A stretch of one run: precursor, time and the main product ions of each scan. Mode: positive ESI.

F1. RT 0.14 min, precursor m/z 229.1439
mz,intensity
55.056,515
85.042,87
95.966,804
101.057,190
127.950,749
127.959,999
131.082,217
144.047,454
168.998,369
187.140,259
188.004,259
211.135,229

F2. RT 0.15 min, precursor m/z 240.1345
mz,intensity
85.041,329
127.087,761
127.108,40
133.079,52
138.970,44
149.024,103
177.061,45
180.978,31
198.086,113
223.116,64
240.131,999

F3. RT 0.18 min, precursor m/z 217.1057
mz,intensity
54.986,44
83.049,51
98.972,999
111.038,122
116.943,83
128.059,58
129.059,49
155.067,309
157.010,503
157.043,43
158.006,134
173.071,259
175.976,130
200.112,48

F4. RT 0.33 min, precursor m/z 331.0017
mz,intensity
91.057,225
98.985,889
100.985,105
149.021,138
149.032,117
150.026,117
174.992,127
176.991,539
206.087,163
252.996,319
255.001,139
314.136,124
314.147,301
331.003,999

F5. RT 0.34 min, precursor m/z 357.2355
mz,intensity
73.031,73
89.061,399
124.081,62
133.086,413
155.100,93
177.113,266
199.126,85
221.137,124
243.152,55
265.169,52
340.209,999
348.722,688
349.224,48
357.236,453

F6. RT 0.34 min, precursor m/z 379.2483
mz,intensity
73.030,50
89.061,341
133.085,419
155.100,66
177.112,252
199.125,76
221.137,148
243.153,68
265.165,72
340.210,49
362.222,999
370.735,977
371.234,44
379.247,799

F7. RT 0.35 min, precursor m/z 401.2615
mz,intensity
89.061,280
124.080,58
133.086,363
155.100,65
177.112,228
199.124,73
221.138,150
243.150,48
384.234,746
384.735,62
392.749,999
401.261,938

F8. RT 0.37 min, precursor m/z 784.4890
mz,intensity
133.086,27
234.918,29
292.877,37
310.849,53
316.914,28
332.892,41
488.823,27
490.832,59
506.804,42
588.802,101
604.778,78
686.785,55
767.467,101
784.481,999

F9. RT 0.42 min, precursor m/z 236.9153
mz,intensity
136.940,471
138.940,999

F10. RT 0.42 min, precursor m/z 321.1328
mz,intensity
96.929,21
96.935,27
136.942,86
138.938,110
140.937,68
176.879,98
220.933,65
220.944,78
222.944,122
222.989,256
236.917,17
239.073,38
276.898,27
321.130,999

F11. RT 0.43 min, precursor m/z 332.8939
mz,intensity
136.940,999
234.916,937
332.895,376

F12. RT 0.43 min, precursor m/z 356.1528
mz,intensity
253.143,87
295.942,175
356.158,999

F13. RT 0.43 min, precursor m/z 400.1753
mz,intensity
88.114,138
136.941,284
137.946,135
218.943,184
219.944,85
234.908,117
299.934,33
300.945,66
301.950,415
316.916,102
317.932,34
330.912,35
383.158,75
400.174,999

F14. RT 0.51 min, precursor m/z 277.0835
mz,intensity
98.977,999
112.896,75
156.929,222
156.981,89
157.018,950
160.894,45
217.029,157
235.173,163

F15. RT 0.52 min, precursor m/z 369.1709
mz,intensity
85.036,53
88.115,108
105.072,999
281.097,96
308.949,302
327.068,415

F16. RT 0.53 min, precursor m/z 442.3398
mz,intensity
59.050,142
85.038,102
117.094,153
175.132,273
233.176,253
291.207,84
365.279,47
382.267,168
424.335,127
425.313,999

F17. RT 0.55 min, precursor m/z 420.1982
mz,intensity
69.037,49
91.057,78
119.051,662
129.053,106
147.069,78
265.106,623
283.122,999
385.159,126
403.153,118
403.176,670

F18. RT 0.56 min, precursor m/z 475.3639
mz,intensity
88.113,43
100.113,55
376.260,739
475.365,999

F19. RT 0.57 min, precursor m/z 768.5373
mz,intensity
376.260,999
393.287,587
751.508,122
768.536,203

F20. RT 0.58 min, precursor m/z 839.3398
mz,intensity
425.135,301
453.167,999
463.361,151
464.367,164
839.334,211

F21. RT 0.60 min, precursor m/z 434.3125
mz,intensity
59.063,72
119.086,276
120.090,152
135.080,97
136.084,76
283.146,59
417.219,999
434.312,885

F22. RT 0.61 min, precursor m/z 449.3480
mz,intensity
74.096,179
133.085,11
376.254,213
449.346,999

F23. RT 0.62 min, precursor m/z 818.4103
mz,intensity
119.086,100
387.188,292
404.204,75
404.221,102
415.210,999
432.236,540
818.412,135

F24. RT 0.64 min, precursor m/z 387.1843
mz,intensity
105.070,238
175.014,307
231.076,54
275.069,108
331.130,999

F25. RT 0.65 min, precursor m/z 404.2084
mz,intensity
105.071,69
121.065,47
175.015,171
231.079,41
275.067,62
331.130,640
387.192,999
404.214,97

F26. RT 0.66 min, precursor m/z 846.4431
mz,intensity
119.086,127
281.141,61
415.211,999
432.237,510
846.435,341

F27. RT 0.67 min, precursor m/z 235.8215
mz,intensity
58.068,65
86.098,999
87.101,594

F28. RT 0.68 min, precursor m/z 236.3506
mz,intensity
58.068,108
86.098,999
87.101,751

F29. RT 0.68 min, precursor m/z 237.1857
mz,intensity
58.068,27
86.097,342
87.101,300
88.103,84
237.187,999

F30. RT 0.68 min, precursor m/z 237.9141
mz,intensity
86.097,999
87.102,871
88.101,141
88.107,141
101.971,50

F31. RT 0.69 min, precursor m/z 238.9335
mz,intensity
80.951,658
105.036,999
152.070,902
154.084,303

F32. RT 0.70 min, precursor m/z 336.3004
mz,intensity
86.098,136
102.129,190
235.181,999

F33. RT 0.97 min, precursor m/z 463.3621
mz,intensity
59.063,52
88.114,133
220.973,21
221.969,21
341.024,43
342.016,59
342.039,52
430.099,99
446.098,37
446.118,48
446.137,37
446.222,83
446.234,116
463.362,999

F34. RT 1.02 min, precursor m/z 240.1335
mz,intensity
55.055,38
85.040,659
105.036,53
127.085,952
149.022,168
180.973,46
198.089,72
198.128,72
223.119,167
240.136,999

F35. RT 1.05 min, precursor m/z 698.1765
mz,intensity
521.140,105
594.170,199
638.157,999
656.172,40
698.178,489

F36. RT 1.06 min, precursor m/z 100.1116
mz,intensity
55.057,999
58.068,67
83.087,682
100.114,823

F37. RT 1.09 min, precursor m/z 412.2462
mz,intensity
55.056,24
59.054,22
83.092,50
88.119,31
100.113,533
100.129,92
352.189,53
371.168,130
377.206,25
395.266,206
412.247,999

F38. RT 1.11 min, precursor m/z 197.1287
mz,intensity
113.033,103
113.067,207
113.947,52
152.926,300
152.931,180
155.084,999
155.980,304
169.892,127
197.126,921

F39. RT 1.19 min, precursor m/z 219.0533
mz,intensity
54.990,134
98.977,999
158.994,132
159.033,491

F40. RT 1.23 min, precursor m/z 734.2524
mz,intensity
616.175,999
638.157,74
674.225,221
734.253,106

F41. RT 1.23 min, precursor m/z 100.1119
mz,intensity
55.057,999
58.068,58
83.087,926
100.115,987

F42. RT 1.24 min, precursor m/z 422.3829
mz,intensity
88.114,999
127.109,82
175.014,96
293.037,413
349.090,724
405.161,756
422.388,984

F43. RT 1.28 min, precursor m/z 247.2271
mz,intensity
56.071,114
84.975,47
107.068,157
107.075,105
191.140,210
212.138,221
230.111,77
230.144,999
230.181,154
247.227,159

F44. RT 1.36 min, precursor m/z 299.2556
mz,intensity
57.077,68
96.952,187
96.964,59
130.939,999
187.002,944
187.024,74
243.065,488
245.231,73
263.234,82
281.237,44
299.254,147

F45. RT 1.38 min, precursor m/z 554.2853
mz,intensity
354.290,50
413.269,999
554.287,791

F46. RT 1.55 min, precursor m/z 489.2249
mz,intensity
105.067,999
105.075,217
119.051,370
264.991,552
280.961,568
283.102,856
297.044,146
341.132,470
366.926,325
454.302,361
472.342,553

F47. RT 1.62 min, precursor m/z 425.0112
mz,intensity
172.978,880
215.028,763
216.969,438
217.958,219
244.915,291
258.994,478
302.980,712
304.950,325
321.009,999
364.980,426
364.987,426
365.010,426
365.033,497
408.344,300

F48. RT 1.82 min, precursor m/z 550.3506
mz,intensity
124.999,30
184.073,519
315.261,21
435.170,33
550.352,999

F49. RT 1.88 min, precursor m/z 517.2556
mz,intensity
105.069,60
119.086,555
131.007,84
161.012,56
256.977,47
414.268,90
457.273,63
457.308,252
458.293,999
517.260,972

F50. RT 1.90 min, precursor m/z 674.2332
mz,intensity
557.163,54
614.177,999
616.176,951
674.233,176

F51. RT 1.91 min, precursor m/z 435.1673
mz,intensity
83.050,21
117.010,62
147.023,47
165.035,94
183.041,220
229.002,494
229.032,90
256.968,62
379.116,75
435.165,999

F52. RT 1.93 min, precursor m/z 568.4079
mz,intensity
184.072,112
492.343,63
510.355,999
568.408,128

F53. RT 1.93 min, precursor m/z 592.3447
mz,intensity
102.132,22
104.107,148
473.259,24
476.296,104
492.352,33
532.307,68
532.335,388
532.372,34
540.317,171
592.342,999

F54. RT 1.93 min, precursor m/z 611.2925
mz,intensity
104.109,75
356.066,33
445.196,11
492.282,18
493.292,12
510.347,132
510.378,25
511.358,28
527.218,19
548.284,13
549.313,108
551.315,32
580.348,13
611.300,999

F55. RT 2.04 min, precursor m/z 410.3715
mz,intensity
59.064,273
101.060,25
149.027,46
178.094,28
196.116,26
281.181,25
290.215,36
327.168,38
336.265,38
375.239,24
375.261,97
393.276,87
393.301,46
410.374,999

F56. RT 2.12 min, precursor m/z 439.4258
mz,intensity
88.114,999
89.058,181
133.084,66
214.957,112
239.137,178
239.155,114
240.146,59
422.335,236
422.356,551
439.432,361

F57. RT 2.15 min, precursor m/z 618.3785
mz,intensity
88.113,196
498.141,34
499.145,65
500.162,45
558.167,94
559.167,479
559.211,32
618.376,999

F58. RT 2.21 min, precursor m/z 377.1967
mz,intensity
98.976,41
149.024,64
154.936,29
256.964,720
295.193,70
317.026,44
317.194,34
377.198,999

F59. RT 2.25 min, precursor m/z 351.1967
mz,intensity
195.143,75
197.129,303
267.157,706
309.174,380
310.165,462
310.177,999
334.004,888

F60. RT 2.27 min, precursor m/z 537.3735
mz,intensity
89.060,64
133.082,74
331.199,67
345.153,68
377.097,71
389.163,60
433.182,102
450.267,205
477.202,133
520.354,104
527.191,56
528.861,999
529.368,70
537.366,534

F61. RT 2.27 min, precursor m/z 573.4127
mz,intensity
453.189,920
513.224,126
573.419,999

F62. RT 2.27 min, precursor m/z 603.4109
mz,intensity
89.062,97
133.087,96
301.101,73
389.165,62
410.215,57
477.195,61
477.213,69
516.315,64
543.210,65
594.904,999
594.943,94
595.391,86
595.417,69
603.416,491

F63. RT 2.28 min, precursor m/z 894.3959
mz,intensity
521.133,51
594.173,106
638.157,835
894.398,999

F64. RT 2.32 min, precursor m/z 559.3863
mz,intensity
133.085,49
389.165,43
395.193,51
472.284,110
477.206,41
542.359,104
550.875,999
551.378,75
559.387,477

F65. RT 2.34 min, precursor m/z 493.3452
mz,intensity
102.129,49
125.000,49
133.087,60
301.114,48
364.178,126
389.157,44
406.244,172
420.240,58
433.190,102
476.299,135
476.325,200
484.837,999
485.342,66
493.343,355

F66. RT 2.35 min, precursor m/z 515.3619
mz,intensity
124.998,40
151.017,43
229.216,47
345.132,43
389.156,57
411.176,71
428.253,147
433.177,58
498.338,150
506.849,999
507.356,81
515.358,281

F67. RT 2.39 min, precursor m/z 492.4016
mz,intensity
102.129,424
251.047,220
307.109,324
363.172,863
419.234,553
475.298,999

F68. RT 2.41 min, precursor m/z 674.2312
mz,intensity
555.164,41
614.180,999
616.175,374
674.227,117

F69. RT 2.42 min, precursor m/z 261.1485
mz,intensity
98.976,999
99.979,269
140.001,299
141.005,263
141.043,99
141.057,164
157.011,78
158.997,274
159.032,255
160.001,150
160.036,393
160.049,121
201.022,124
201.062,225

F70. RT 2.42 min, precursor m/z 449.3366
mz,intensity
57.072,99
59.063,385
71.091,80
85.106,83
89.062,64
125.000,63
169.031,63
345.133,95
362.223,130
432.293,263
432.321,127
440.807,747
441.320,92
449.332,999

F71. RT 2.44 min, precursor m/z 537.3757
mz,intensity
89.062,47
133.084,45
229.222,63
282.044,60
282.058,60
377.093,47
433.188,82
450.268,95
504.109,100
520.350,253
521.244,57
528.860,999
529.358,70
537.374,769

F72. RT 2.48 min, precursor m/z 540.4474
mz,intensity
89.062,34
133.086,43
177.112,21
221.138,16
283.165,31
285.285,50
327.204,122
329.303,35
480.207,23
523.418,394
540.446,999

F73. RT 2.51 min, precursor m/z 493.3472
mz,intensity
102.127,345
103.129,80
133.087,125
223.051,84
353.256,85
363.169,214
364.172,250
392.288,111
406.245,166
420.244,223
476.306,749
476.329,106
484.836,999
493.343,691

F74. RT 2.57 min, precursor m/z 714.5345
mz,intensity
133.087,14
283.262,320
654.109,29
663.775,14
679.472,35
697.505,113
714.536,999

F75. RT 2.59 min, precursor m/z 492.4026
mz,intensity
100.115,93
102.128,721
102.142,137
149.022,83
251.047,146
295.209,117
307.106,351
363.174,999
411.092,69
419.235,865
419.263,244
432.221,141
475.297,730

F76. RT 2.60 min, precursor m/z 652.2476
mz,intensity
184.073,164
543.157,563
579.210,291
614.172,598
616.177,999
635.269,913
635.367,609

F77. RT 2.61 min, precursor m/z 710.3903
mz,intensity
74.099,77
525.186,23
581.244,167
637.303,357
650.141,244
710.394,999

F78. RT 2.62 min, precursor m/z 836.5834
mz,intensity
638.302,41
735.257,44
735.284,42
819.562,999
819.616,53
836.583,268

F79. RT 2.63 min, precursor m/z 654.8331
mz,intensity
525.179,90
526.181,71
581.241,321
582.245,341
637.303,618
638.307,999

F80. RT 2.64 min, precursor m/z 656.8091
mz,intensity
525.177,78
527.185,90
581.235,305
582.247,76
583.247,281
584.249,104
637.302,999
638.307,107
639.309,779
640.314,363
654.329,118
656.808,218

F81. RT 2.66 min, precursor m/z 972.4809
mz,intensity
581.241,166
637.303,999
638.305,122
654.329,268
972.475,172

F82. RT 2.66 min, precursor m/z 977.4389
mz,intensity
659.285,999
660.291,70
977.439,660

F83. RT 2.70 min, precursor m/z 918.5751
mz,intensity
525.181,43
581.244,284
637.305,999
918.571,784

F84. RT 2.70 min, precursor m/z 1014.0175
mz,intensity
581.228,118
581.257,191
582.239,118
637.302,971
637.335,189
638.303,606
654.342,377
659.282,87
736.410,999
737.414,848
894.285,82
954.197,118
975.934,149
1014.010,478

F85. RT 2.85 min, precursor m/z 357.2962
mz,intensity
100.113,75
148.897,92
190.945,115
234.948,345
234.983,154
237.002,116
253.160,159
265.256,999
296.955,216
297.281,86
338.994,138
339.287,707
339.308,138
357.298,931

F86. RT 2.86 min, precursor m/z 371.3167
mz,intensity
59.066,292
83.054,257
101.061,382
102.094,66
111.044,767
111.058,172
129.054,999
147.064,369
221.247,97
259.194,472
353.283,184
354.341,102

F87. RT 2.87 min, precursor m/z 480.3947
mz,intensity
88.112,740
89.116,347
127.078,33
272.006,84
281.046,61
297.096,50
371.104,42
384.998,43
419.924,59
445.370,46
463.383,62
480.398,999

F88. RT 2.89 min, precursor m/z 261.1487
mz,intensity
98.976,999
99.980,309
140.001,340
141.009,160
141.042,160
158.995,163
159.032,214
159.997,206
160.037,152
200.088,120
201.010,200
201.063,458
201.098,94
261.152,95

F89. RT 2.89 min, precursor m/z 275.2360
mz,intensity
98.978,50
113.951,498
123.081,346
131.960,145
154.977,711
174.010,58
196.940,53
201.160,52
214.999,80
215.032,193
256.961,59
256.973,90
257.230,60
275.237,999

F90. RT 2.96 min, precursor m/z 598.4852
mz,intensity
133.088,32
177.105,29
211.247,23
327.201,22
358.290,53
433.950,19
478.363,27
581.393,22
581.423,30
581.457,45
581.471,75
581.499,22
581.525,15
598.484,999

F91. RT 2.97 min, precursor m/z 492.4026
mz,intensity
100.112,59
102.129,999
251.044,64
307.108,82
363.169,327
391.281,49
419.233,181
475.294,378
492.404,709

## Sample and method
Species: Homo sapiens
Study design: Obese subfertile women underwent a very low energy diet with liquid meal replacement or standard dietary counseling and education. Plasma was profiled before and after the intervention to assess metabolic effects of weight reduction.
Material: plasma
Study: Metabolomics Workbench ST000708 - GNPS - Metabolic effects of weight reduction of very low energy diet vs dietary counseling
